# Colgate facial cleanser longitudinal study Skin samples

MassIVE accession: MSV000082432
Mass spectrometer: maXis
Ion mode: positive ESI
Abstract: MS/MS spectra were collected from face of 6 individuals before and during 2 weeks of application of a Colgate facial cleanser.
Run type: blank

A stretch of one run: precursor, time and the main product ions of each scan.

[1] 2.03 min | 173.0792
[
95.0795   4
114.0576   21
130.9669   25
131.0316   24
131.9427   14
132.8687   5
137.0930   16
173.0762   100
]

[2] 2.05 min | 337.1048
[
107.0753   100
208.1752   57
213.9213   36
252.9896   57
262.0821   41
263.0623   25
279.0505   67
284.1903   36
310.0649   45
317.2743   30
335.2849   28
]

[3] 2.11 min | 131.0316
[
89.0607   13
113.0519   8
131.0313   100
]

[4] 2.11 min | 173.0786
[
99.0028   17
131.0341   20
133.0317   15
150.0171   44
151.0164   5
155.1038   16
156.0978   17
173.0793   100
]

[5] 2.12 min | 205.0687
[
81.0301   7
99.0047   100
100.0088   9
101.0071   5
114.9757   6
148.9892   8
157.0489   5
162.1066   9
169.0878   5
172.0312   7
175.0187   29
176.0228   5
189.0336   6
205.0667   24
]

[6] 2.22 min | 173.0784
[
116.0492   8
131.0225   14
132.0071   11
132.0382   12
137.0518   15
148.9781   9
173.0778   100
]

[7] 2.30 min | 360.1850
[
105.0331   14
155.0700   4
163.0749   100
164.0719   15
177.0891   19
215.1281   12
246.1940   10
276.9455   12
277.2176   8
315.1490   17
332.2102   18
336.2108   14
]

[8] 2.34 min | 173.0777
[
95.0937   28
98.9994   24
113.0581   22
115.0750   15
116.9827   17
155.1132   31
173.0772   100
]

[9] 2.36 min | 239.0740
[
119.0847   6
131.0311   100
132.0325   10
139.0331   6
149.0472   13
154.0455   6
165.0543   7
166.0061   8
178.0871   7
185.1285   5
191.0634   5
222.0404   4
]

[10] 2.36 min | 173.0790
[
113.0961   15
131.0281   15
131.9752   15
141.0762   4
149.0070   16
150.0137   9
159.1086   16
173.0789   100
]

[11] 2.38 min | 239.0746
[
96.9941   19
113.0932   5
119.0873   4
131.0307   100
139.0459   9
149.0446   8
165.0859   6
180.1328   5
182.0116   8
188.1442   6
195.1317   6
217.0734   5
]

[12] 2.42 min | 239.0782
[
95.0840   9
96.9967   13
115.0058   10
131.0320   100
137.1312   5
156.9634   7
180.9960   6
181.0529   6
221.1561   14
221.1948   10
223.1371   5
]

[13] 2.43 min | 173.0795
[
88.0762   20
108.9611   20
131.0309   10
132.9779   4
149.9596   14
150.0159   23
156.0200   10
159.1038   23
173.0786   100
]

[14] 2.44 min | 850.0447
[
227.9318   21
248.9092   11
317.9360   14
327.9938   12
328.9732   12
348.9818   12
437.9507   16
543.9805   14
655.9487   13
675.9804   29
808.0069   100
809.0182   30
810.0086   26
850.0555   46
]

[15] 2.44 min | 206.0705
[
99.0063   100
100.0107   19
116.1110   19
135.1154   10
147.1170   13
157.0505   37
160.9957   7
162.9979   18
165.1272   14
175.0205   66
194.9867   20
]

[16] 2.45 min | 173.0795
[
75.0421   13
117.0933   6
131.0322   27
132.0049   8
150.0165   16
173.0802   100
]

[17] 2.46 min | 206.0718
[
81.0316   17
99.0050   100
100.0755   15
105.0359   22
119.1132   5
123.9654   9
175.0230   32
182.9822   10
197.9111   8
206.0741   17
]

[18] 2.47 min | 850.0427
[
234.9597   10
245.9386   9
298.9300   11
299.9330   12
327.9915   12
543.9719   15
563.9785   11
570.9219   12
656.9554   10
675.9830   18
807.9993   100
809.0256   36
809.9971   9
850.0428   32
]

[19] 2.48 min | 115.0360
[
98.0637   100
]

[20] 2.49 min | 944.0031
[
349.1962   8
349.2744   4
374.1279   11
527.8449   8
654.8774   9
791.9847   9
917.9361   7
943.9982   100
]

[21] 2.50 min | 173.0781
[
75.0463   12
97.0658   16
98.9751   13
150.0176   17
155.1085   11
156.1424   12
157.0870   19
173.0764   100
]

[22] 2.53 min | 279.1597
[
99.0037   15
107.0741   10
113.1354   12
119.0739   10
137.1283   10
139.0834   12
165.1221   9
173.0441   100
174.0473   13
180.0636   10
199.1676   10
219.1049   13
260.2310   9
277.1796   10
]

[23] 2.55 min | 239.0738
[
95.0817   6
96.9969   33
103.0416   7
131.0314   100
157.0465   7
163.0737   8
191.0662   12
193.1959   12
221.0458   7
]

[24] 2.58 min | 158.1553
[
99.0415   10
111.0030   3
125.0045   9
135.0260   14
137.0418   10
158.1548   100
]

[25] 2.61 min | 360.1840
[
161.0228   13
163.0780   100
164.0815   18
215.0169   10
243.1239   7
261.1918   7
301.1370   10
317.0676   7
]

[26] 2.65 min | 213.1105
[
91.0558   18
98.9811   15
171.0994   8
172.9589   15
195.1426   23
196.8173   6
203.0563   19
213.1075   100
]

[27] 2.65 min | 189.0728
[
125.0941   100
165.9922   66
171.1036   74
]

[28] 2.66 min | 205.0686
[
99.0050   100
115.0787   13
122.0592   9
140.0305   9
146.0866   8
168.1391   8
169.0859   14
171.0299   8
171.1003   9
175.0203   55
176.0178   10
187.1146   13
189.0405   9
205.0671   41
]

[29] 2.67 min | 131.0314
[
113.0602   5
113.9616   7
131.0314   100
]

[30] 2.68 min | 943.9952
[
165.0265   9
201.0639   10
367.1374   6
398.9663   7
437.0224   8
499.9887   14
612.1931   8
690.0377   9
759.3181   5
759.9477   9
790.3516   13
824.2966   6
838.8141   5
943.9915   100
]

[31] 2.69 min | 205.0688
[
81.0299   18
82.0348   9
98.9765   12
99.0050   100
100.0052   9
109.0616   10
117.0132   7
139.0698   7
147.9998   8
152.9810   10
169.0861   12
175.0203   24
176.0134   7
205.0686   90
]

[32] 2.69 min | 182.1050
[
95.0504   100
96.9681   57
100.9662   63
124.9726   71
155.0706   46
165.0004   53
]

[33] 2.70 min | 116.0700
[
88.0759   41
116.0719   100
]

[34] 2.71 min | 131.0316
[
80.0225   12
99.0021   7
101.0615   10
102.0649   9
106.9624   6
131.0314   100
]

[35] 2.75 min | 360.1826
[
106.0404   11
163.0754   100
219.0123   9
249.0691   8
255.1630   9
257.1710   6
275.1590   10
300.9925   4
356.2441   7
]

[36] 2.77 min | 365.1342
[
117.0911   16
138.0506   14
149.0160   10
178.1320   19
205.0663   20
269.9676   6
291.2145   18
307.2557   25
359.2470   10
363.2484   14
365.1331   100
]

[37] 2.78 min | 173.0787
[
100.0771   9
131.0337   16
131.9264   6
139.1108   8
150.0147   6
157.1244   19
173.0777   100
]

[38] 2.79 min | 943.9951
[
659.0933   22
659.6473   5
685.9514   19
726.7927   11
822.2628   18
931.8004   8
943.9971   100
]

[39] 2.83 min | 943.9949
[
279.0371   15
307.1552   16
379.8055   16
445.4584   6
492.3488   22
538.9294   14
595.8068   15
625.1104   11
714.0778   9
750.9274   11
824.6627   18
844.1377   17
941.5125   14
943.9971   100
]

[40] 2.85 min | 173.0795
[
109.0642   8
113.9436   9
118.0887   12
131.0362   15
137.0582   9
148.9859   10
152.0503   11
167.0047   9
173.0788   100
]

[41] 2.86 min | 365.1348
[
140.9574   14
151.0979   16
176.0911   13
183.0901   16
190.9215   9
235.9702   20
247.0880   12
251.1920   11
271.0631   11
281.1360   12
282.2458   11
321.1168   13
322.9362   18
365.1370   100
]

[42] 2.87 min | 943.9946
[
129.0513   20
243.0394   11
253.1008   17
433.8348   12
508.9376   9
529.2533   14
538.0540   15
741.1400   10
944.0035   100
]

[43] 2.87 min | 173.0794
[
93.0706   11
97.0684   17
98.0671   11
116.9740   8
129.9921   9
131.0244   10
133.0170   16
135.1191   7
150.0174   11
151.0403   8
155.1065   13
157.0069   8
158.1270   5
173.0796   100
]

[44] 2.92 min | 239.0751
[
75.0418   7
99.0801   10
123.1199   10
131.0313   100
132.0334   10
139.0406   8
140.0675   6
153.1267   8
159.0656   10
159.1236   9
179.0647   8
180.1315   10
182.1219   6
198.1542   7
]

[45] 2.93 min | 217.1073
[
98.9845   30
100.0754   35
163.1102   29
171.1367   31
173.0859   25
183.1007   38
189.1050   7
193.9869   10
215.0890   23
217.1035   100
]

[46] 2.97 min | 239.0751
[
93.0679   13
109.1013   20
131.0297   100
132.0322   38
133.1604   5
161.1297   15
179.1022   17
193.1985   14
197.1513   13
203.1253   25
]

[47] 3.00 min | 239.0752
[
93.0723   16
122.0531   13
131.0317   100
139.0340   5
140.0675   11
177.0778   12
203.0804   7
205.1338   10
220.1814   8
]

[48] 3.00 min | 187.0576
[
83.0818   29
87.0968   22
129.0550   29
163.1134   88
164.1151   23
169.0870   29
171.1027   74
175.0083   22
187.0572   100
]

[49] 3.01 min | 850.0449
[
173.9953   19
221.9490   14
227.9335   16
234.9732   18
235.9855   17
238.9558   16
245.9423   18
307.9521   16
520.9744   18
561.9872   15
676.0037   16
808.0042   100
809.0073   39
850.0570   88
]

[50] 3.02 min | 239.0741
[
131.0298   100
138.0486   13
139.0443   11
183.1707   16
192.9933   14
203.1799   9
223.2063   11
232.9812   8
]

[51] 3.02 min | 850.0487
[
229.9111   14
246.9174   12
288.0036   26
400.9414   12
431.9412   13
523.9689   14
563.9809   12
669.0051   16
675.9771   37
676.9821   21
707.2319   13
808.0070   100
808.9865   15
850.0524   32
]

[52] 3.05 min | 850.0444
[
129.0500   9
245.9477   9
359.9525   8
360.9446   11
431.9518   9
543.9590   23
655.9810   12
694.9875   9
765.9362   11
766.9871   9
807.9963   100
808.9837   11
809.0208   26
850.0471   38
]

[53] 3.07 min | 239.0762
[
122.0559   7
131.0306   100
132.0359   10
171.0312   8
179.1103   5
180.9977   5
203.1772   7
220.1095   9
221.1509   8
]

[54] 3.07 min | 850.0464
[
228.9268   18
245.9349   17
299.9229   18
359.9383   13
371.9463   17
388.9965   12
389.9428   18
543.9640   17
563.9760   22
631.7950   14
667.3618   15
807.9999   100
809.0112   22
850.0524   32
]

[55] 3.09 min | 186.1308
[
75.0436   15
97.9933   13
100.0754   25
109.0649   19
125.0949   13
127.0919   12
145.1025   15
151.0305   15
163.0000   14
163.1116   100
169.0846   11
175.0284   15
181.9945   15
186.1304   36
]

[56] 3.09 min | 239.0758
[
131.0317   100
131.1713   7
131.8501   3
132.0315   10
149.0382   7
163.0731   8
172.0554   6
178.9863   7
197.0311   7
222.9913   9
231.1018   8
237.1279   7
]

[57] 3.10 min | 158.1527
[
100.0503   14
105.0682   13
113.0664   11
115.9800   13
136.0274   14
158.1540   100
]

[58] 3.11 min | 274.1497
[
75.0463   14
83.0858   15
86.9773   17
91.0396   100
149.0119   15
166.1085   15
168.9961   11
225.1128   11
237.1806   9
250.9020   16
253.0702   9
255.2367   21
257.1060   11
257.1319   12
]

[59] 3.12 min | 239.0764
[
83.0209   9
96.9934   9
115.1115   10
122.0564   12
131.0327   100
142.1655   10
147.0004   14
147.1212   11
164.0365   4
165.0583   9
177.1132   8
196.9586   12
205.1865   12
223.0575   4
]

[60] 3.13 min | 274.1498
[
75.0442   14
75.0953   10
88.0466   14
91.0399   100
92.0433   16
142.9484   13
166.0997   13
169.1214   15
195.1038   5
197.2371   9
214.0093   4
237.1527   5
238.0247   10
274.1460   10
]

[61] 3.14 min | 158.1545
[
112.0670   4
158.1526   100
]

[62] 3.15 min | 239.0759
[
96.9938   31
98.9742   12
123.0258   12
131.0304   100
132.9643   11
135.1111   8
139.0319   9
149.0425   9
153.0548   9
173.0827   8
177.1263   6
195.1239   6
231.0846   6
]

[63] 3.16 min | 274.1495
[
89.0618   18
91.0399   100
107.0723   19
126.0743   12
166.1051   31
167.1119   16
175.1548   15
179.0297   18
203.1440   11
220.2180   16
233.0374   17
241.1377   17
256.2659   11
274.1470   31
]

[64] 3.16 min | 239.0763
[
96.9949   21
131.0308   100
131.1675   10
140.0443   13
143.0732   16
144.0493   10
173.0190   14
175.1098   10
181.1241   13
221.1506   15
]

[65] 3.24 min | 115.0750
[
78.0034   40
90.9474   55
115.0768   100
]

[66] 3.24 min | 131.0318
[
86.0193   10
131.0332   100
]

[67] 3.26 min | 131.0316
[
99.0049   82
113.9666   100
]

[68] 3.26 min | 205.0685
[
99.0008   31
100.0791   42
139.0711   23
160.0811   25
162.9749   22
164.9906   19
171.0944   24
175.0219   100
178.1193   51
187.0057   29
187.1386   27
188.1017   17
189.1193   20
205.0708   62
]

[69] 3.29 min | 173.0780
[
94.0396   9
100.9508   10
146.0679   11
173.0786   100
]

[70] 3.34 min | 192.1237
[
95.0883   8
97.0664   10
100.0779   11
101.0799   9
109.0986   11
119.0845   9
127.0722   7
131.0725   11
143.0710   20
161.0798   21
162.0786   7
167.9612   6
175.0943   100
176.1004   19
]

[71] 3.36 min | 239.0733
[
85.0996   9
95.0831   26
105.0720   14
121.0981   10
122.0531   12
131.0291   100
139.0412   15
154.1177   14
159.0770   11
163.0736   12
167.9703   16
177.0799   22
221.1512   19
223.7650   6
]

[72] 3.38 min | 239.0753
[
105.0350   11
109.0956   10
117.0910   21
131.0323   100
148.1163   9
154.9879   12
179.0934   7
181.1248   9
193.1630   9
203.1830   14
212.9781   9
220.9895   13
221.0760   7
]

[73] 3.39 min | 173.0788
[
85.0627   10
99.0051   7
113.9851   10
118.0724   10
131.0326   6
132.0351   14
137.0934   11
150.0146   6
167.9707   6
173.0775   100
]

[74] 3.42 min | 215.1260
[
99.0105   24
115.0911   10
123.0439   25
155.0790   25
164.0571   38
164.9813   33
182.0414   25
215.1262   100
]

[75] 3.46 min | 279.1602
[
81.0328   20
99.0062   39
105.0713   11
107.0860   9
173.0412   100
174.0436   13
180.1382   9
185.1449   8
233.0683   10
237.0476   10
255.0916   8
261.2427   14
263.2264   9
271.1133   8
]

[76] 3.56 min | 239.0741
[
96.9950   10
130.9871   6
131.0301   100
132.0387   6
147.9958   7
149.0422   10
155.0363   8
179.1078   13
189.0421   7
195.0818   7
196.2014   7
205.1597   9
227.0231   8
]

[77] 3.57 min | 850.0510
[
182.9736   13
245.9299   10
299.9299   10
322.9392   10
359.9336   9
383.9455   15
387.9873   9
563.9869   13
565.9950   11
675.9614   10
765.9468   23
808.0000   100
809.0254   25
850.0477   35
]

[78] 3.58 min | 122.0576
[
99.5283   18
122.0587   100
]

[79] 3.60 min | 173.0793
[
90.8995   11
101.9622   13
108.0918   15
113.9989   10
130.9718   14
148.0035   14
148.9806   20
149.9372   16
150.0077   16
157.0848   10
169.0112   17
173.0784   100
]

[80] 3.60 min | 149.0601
[
123.0174   15
124.9833   15
149.0572   100
]

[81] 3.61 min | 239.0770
[
131.0305   100
135.0819   23
135.1128   26
138.1405   21
139.0455   28
180.1050   23
195.1197   22
221.1592   16
237.2248   20
]

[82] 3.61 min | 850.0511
[
236.9617   18
241.0880   17
248.9163   10
319.9366   13
349.9574   11
408.9935   8
461.9868   10
471.9821   11
675.9919   8
748.8603   11
808.0056   100
809.0148   11
810.1466   9
850.0530   32
]

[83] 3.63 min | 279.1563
[
81.0324   6
99.0063   11
107.0687   7
111.0812   12
149.0195   18
157.0470   7
173.0423   100
174.0480   8
180.1391   7
181.0808   11
201.0725   7
205.0986   9
238.9301   8
243.1216   7
]

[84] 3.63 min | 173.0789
[
89.0600   14
100.0811   10
112.9914   10
114.0933   14
124.9887   12
131.0345   6
149.9409   7
155.1031   10
169.0506   13
173.0783   100
]

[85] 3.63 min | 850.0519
[
234.9587   13
353.2077   12
383.7833   16
460.9693   15
500.0070   13
543.9614   12
556.9227   17
562.2418   13
563.9736   19
598.2433   12
675.9831   17
697.3964   15
808.0057   100
809.0095   54
]

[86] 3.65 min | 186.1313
[
127.0954   13
145.1041   16
158.9958   11
163.1161   54
164.1181   18
166.9769   3
168.1466   13
169.1239   2
170.0606   9
171.0170   8
181.1239   44
186.1320   100
]

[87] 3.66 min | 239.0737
[
95.0494   11
117.0890   12
131.0329   100
146.9940   9
154.0082   7
173.1143   8
205.1592   9
217.0128   5
223.0977   8
234.0669   7
237.1584   8
]

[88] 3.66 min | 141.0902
[
95.0796   68
111.0444   100
112.0829   21
121.0996   58
123.1198   92
125.0590   74
]

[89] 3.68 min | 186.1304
[
75.0445   17
89.0410   16
127.0953   21
145.1051   21
149.1340   20
161.0947   13
163.0174   11
163.1149   100
164.1122   13
167.1008   10
181.0018   17
181.1237   44
186.1335   65
]

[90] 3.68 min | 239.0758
[
96.9965   8
122.0557   7
131.0121   8
131.0322   100
139.1424   10
169.1257   9
178.9975   5
181.0841   10
192.0558   8
215.0053   8
221.1429   10
223.1025   9
237.1115   8
237.2249   12
]

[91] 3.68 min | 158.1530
[
95.0858   15
97.0600   14
103.0970   9
117.0308   7
125.0019   11
158.1557   100
]
